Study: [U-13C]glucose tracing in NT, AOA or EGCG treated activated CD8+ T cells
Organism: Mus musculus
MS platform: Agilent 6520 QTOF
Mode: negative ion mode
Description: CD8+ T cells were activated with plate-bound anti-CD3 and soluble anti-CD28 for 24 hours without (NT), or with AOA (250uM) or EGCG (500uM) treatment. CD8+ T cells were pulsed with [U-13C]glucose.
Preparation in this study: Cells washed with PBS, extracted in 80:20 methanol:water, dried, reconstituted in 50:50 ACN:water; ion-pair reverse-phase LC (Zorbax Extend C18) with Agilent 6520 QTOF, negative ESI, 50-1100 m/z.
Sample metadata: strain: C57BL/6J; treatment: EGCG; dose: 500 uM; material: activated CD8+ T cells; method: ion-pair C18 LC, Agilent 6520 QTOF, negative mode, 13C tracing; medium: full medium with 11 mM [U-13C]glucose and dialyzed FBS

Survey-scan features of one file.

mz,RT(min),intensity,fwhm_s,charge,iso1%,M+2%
645.185,8.09,1.9e3,4,1,39,-
643.174,8.09,1.4e3,4,1,55,-
191.019,8.10,1.8e3,4,-,-,-
193.026,8.10,2.2e3,4,-,-,-
641.151,8.10,2.2e3,3,1,57,-
658.119,8.11,1.3e3,5,-,-,-
482.100,8.13,2.5e3,3,1,34,99
447.061,8.14,3.5e3,2,1,25,-
449.066,8.14,2.5e3,3,-,-,-
451.071,8.14,1.2e3,3,1,41,-
239.015,8.16,2.0e3,2,-,-,-
164.956,8.18,3.0e3,21,-,-,-
347.104,8.22,2.7e3,3,-,-,-
337.075,8.22,1.7e3,3,-,-,-
348.107,8.22,1.5e3,3,-,-,-
204.970,8.22,1.1e3,4,-,-,-
102.955,8.24,1.6e3,19,-,-,-
228.063,8.24,1.2e3,22,-,-,-
453.077,8.27,1.4e3,2,-,-,-
467.034,8.27,1.4e3,6,-,-,-
472.047,8.27,1.2e3,5,-,-,-
452.076,8.28,3.5e3,5,1,42,-
472.052,8.29,1.2e3,4,-,-,-
446.053,8.31,1.2e3,3,-,-,-
180.973,8.32,1.2e3,16,-,-,-
190.927,8.34,1.1e3,7,-,-,-
770.111,8.39,1.2e3,7,-,-,-
792.091,8.40,1.1e3,7,-,-,-
553.095,8.41,2.1e3,8,-,-,-
545.069,8.42,4.0e3,9,-,-,-
672.134,8.42,1.5e3,8,-,-,-
549.082,8.42,2.4e3,8,-,-,-
547.076,8.44,1.1e3,8,-,-,-
69.069,8.46,1.3e3,3,-,-,-
260.914,8.49,1.6e3,4,-,-,-
344.849,8.49,1.5e3,2,-,-,-
332.826,8.49,1.1e3,2,-,-,-
104.930,8.49,2.4e3,3,-,-,-
198.895,8.49,1.3e3,2,-,-,-
330.833,8.49,1.3e3,2,-,-,-
182.899,8.49,1.3e3,4,-,-,-
338.860,8.50,2.6e3,2,-,-,-
452.837,8.50,1.4e3,1,-,-,-
456.834,8.50,1.2e3,2,-,-,-
180.899,8.51,2.3e3,3,-,-,-
310.890,8.51,1.4e3,2,-,-,-
454.839,8.51,1.3e3,2,-,-,-
138.902,8.51,1.2e3,1,-,-,-
136.907,8.51,2.8e3,2,-,-,-
372.899,8.51,1.1e3,4,-,-,-
148.946,8.51,3.9e3,1,-,-,-
296.879,8.51,2.4e3,3,-,-,-
248.886,8.51,1.4e3,4,-,-,-
420.888,8.52,3.0e3,3,1,35,69
418.889,8.52,2.2e3,9,1,41,-
294.880,8.53,2.7e3,5,1,21,-
275.959,8.53,2.4e3,7,-,-,-
164.946,8.53,1.3e3,3,-,-,-
192.934,8.54,1.3e3,8,-,-,-
246.962,8.54,1.1e3,8,-,-,-
278.925,8.54,2.1e3,8,-,-,-
276.956,8.54,1.4e3,5,-,-,-
454.926,8.55,2.0e3,6,-,-,-
501.923,8.55,1.5e3,2,-,-,-
456.926,8.55,1.3e3,7,-,-,-
500.920,8.55,2.7e3,5,-,-,-
376.907,8.55,1.1e3,6,-,-,-
322.942,8.55,3.1e3,8,-,-,-
501.920,8.55,1.6e3,5,-,-,-
115.990,8.55,1.4e3,7,-,-,-
392.912,8.55,1.3e3,6,-,-,-
148.949,8.56,4.4e3,10,-,-,-
341.946,8.56,1.5e3,8,-,-,-
323.942,8.56,1.4e3,9,-,-,-
70.999,8.56,1.2e3,8,-,-,-
387.940,8.56,4.3e3,5,-,-,-
264.927,8.56,3.5e3,5,-,-,-
502.919,8.56,1.9e3,5,-,-,-
116.986,8.56,1.5e3,9,-,-,-
263.930,8.57,1.8e3,6,-,-,-
324.940,8.57,1.3e3,5,-,-,-
102.946,8.57,1.2e3,2,-,-,-
390.928,8.57,1.5e3,7,-,-,-
389.940,8.57,1.4e3,5,-,-,-
408.933,8.58,1.5e3,6,-,-,-
150.946,8.58,2.1e3,11,-,-,-
263.933,8.58,1.3e3,2,-,-,-
210.951,8.59,2.4e3,11,-,-,-
170.870,8.62,4.2e3,14,-,-,-
164.835,8.62,2.4e3,11,-,-,-
208.961,8.62,2.2e3,10,-,-,-
308.899,8.63,1.3e3,7,-,-,-
126.881,8.64,3.0e3,14,-,-,-
172.867,8.64,2.7e3,14,-,-,-
128.878,8.65,2.3e3,14,-,-,-
240.910,8.65,1.2e3,3,-,-,-
164.947,8.65,1.5e3,4,-,-,-
248.887,8.66,1.5e3,7,-,-,-
240.855,8.67,1.9e3,13,-,-,-
238.858,8.69,2.7e3,12,-,-,-
196.893,8.72,2.0e3,15,-,-,-
617.110,8.72,1.4e3,14,-,-,-
336.859,8.72,1.3e3,11,-,-,-
240.909,8.74,2.7e3,14,-,-,-
226.972,8.74,1.6e3,5,-,-,-
258.915,8.75,1.4e3,17,-,-,-
164.954,8.75,1.6e3,11,-,-,-
619.116,8.77,2.7e3,15,1,49,-
102.950,8.77,3.0e3,17,-,-,-
172.830,8.78,1.3e3,7,-,-,-
621.123,8.78,1.2e3,14,-,-,-
168.835,8.79,1.1e3,7,-,-,-
170.832,8.81,2.0e3,5,-,-,-
154.975,8.82,1.1e3,6,-,-,-
963.412,8.82,2.5e3,3,-,-,-
136.909,8.83,1.2e3,2,-,-,-
69.069,8.84,1.2e3,15,-,-,-
552.973,8.84,3.5e3,85,1,40,27
116.928,8.86,1.2e3,5,-,-,-
189.931,8.86,3.3e3,3,-,-,-
145.941,8.86,2.7e3,3,-,-,-
136.909,8.86,1.2e3,9,-,-,-
208.917,8.92,1.4e3,11,-,-,-
176.958,8.92,1.2e3,9,-,-,-
502.858,8.93,2.1e3,6,-,-,-
294.887,8.93,2.0e3,6,-,-,-
206.972,8.93,1.4e3,5,-,-,-
564.827,8.93,1.3e3,5,-,-,-
434.871,8.94,4.3e3,5,-,-,-
242.943,8.94,4.2e3,19,-,-,-
320.886,8.94,3.9e3,9,-,-,-
372.901,8.94,3.0e3,8,-,-,-
450.844,8.94,1.6e3,7,-,-,-
130.966,8.94,3.0e3,9,-,-,-
310.873,8.94,2.2e3,8,-,-,-
226.925,8.94,2.0e3,6,-,-,-
310.922,8.94,1.4e3,7,-,-,-
172.867,8.94,1.6e3,8,-,-,-
305.916,8.94,1.4e3,6,-,-,-
632.816,8.94,1.2e3,4,-,-,-
126.881,8.95,1.9e3,10,-,-,-
180.904,8.95,1.6e3,5,-,-,-
166.924,8.95,1.6e3,8,-,-,-
310.927,9.00,1.1e3,1,-,-,-
180.905,9.01,1.2e3,14,-,-,-
294.893,9.01,1.2e3,3,-,-,-
248.901,9.01,1.5e3,16,-,-,-
226.924,9.03,1.7e3,12,-,-,-
175.959,9.05,1.2e3,11,-,-,-
576.084,9.07,2.1e3,26,1,56,-
116.928,9.07,1.2e3,7,-,-,-
578.090,9.09,1.1e3,26,-,-,-
571.064,9.11,1.1e3,13,-,-,-
204.968,9.14,1.3e3,17,-,-,-
226.927,9.16,1.3e3,3,-,-,-
320.888,9.17,1.4e3,3,-,-,-
966.997,9.21,1.3e3,2,-,-,-
204.967,9.25,1.6e3,11,-,-,-
320.887,9.27,1.2e3,8,-,-,-
130.965,9.31,1.3e3,3,-,-,-
164.937,9.35,1.8e3,6,-,-,-
304.912,9.35,1.5e3,4,-,-,-
626.263,9.36,1.8e3,4,-,-,-
230.956,9.37,1.7e3,13,-,-,-
69.069,9.38,1.1e3,10,-,-,-
204.965,9.40,1.4e3,2,-,-,-
240.910,9.40,1.3e3,19,-,-,-
576.084,9.44,1.9e3,35,-,-,-
164.941,9.45,1.8e3,8,-,-,-
69.069,9.45,1.2e3,2,-,-,-
152.977,9.48,1.4e3,3,-,-,-
967.004,9.52,1.6e3,112,1,22,-
204.964,9.59,1.4e3,10,-,-,-
69.069,9.62,1.2e3,8,-,-,-
164.938,9.62,1.9e3,3,-,-,-
563.917,9.64,1.2e3,13,-,-,-
116.928,9.65,1.2e3,27,-,-,-
240.910,9.72,1.3e3,30,-,-,-
178.978,9.74,1.5e3,17,-,-,-
164.936,9.75,1.6e3,3,-,-,-
204.965,9.83,1.5e3,15,-,-,-
178.978,9.89,1.4e3,10,-,-,-
69.069,9.95,1.2e3,14,-,-,-
164.940,9.98,1.6e3,8,-,-,-
206.973,9.99,1.4e3,17,-,-,-
164.935,10.01,1.6e3,3,-,-,-
240.909,10.03,1.2e3,9,-,-,-
204.965,10.06,1.4e3,12,-,-,-
164.939,10.06,1.4e3,1,-,-,-
164.940,10.10,1.5e3,2,-,-,-
563.917,10.18,1.4e3,29,-,-,-
164.940,10.24,1.5e3,3,-,-,-
204.966,10.30,1.6e3,14,-,-,-
230.954,10.33,2.4e3,3,-,-,-
304.914,10.38,1.1e3,14,-,-,-
164.944,10.39,1.4e3,2,-,-,-
154.974,10.43,3.3e3,107,-,-,-
230.956,10.48,3.3e3,55,-,-,-
164.937,10.48,1.2e3,2,-,-,-
116.928,10.50,1.3e3,9,-,-,-
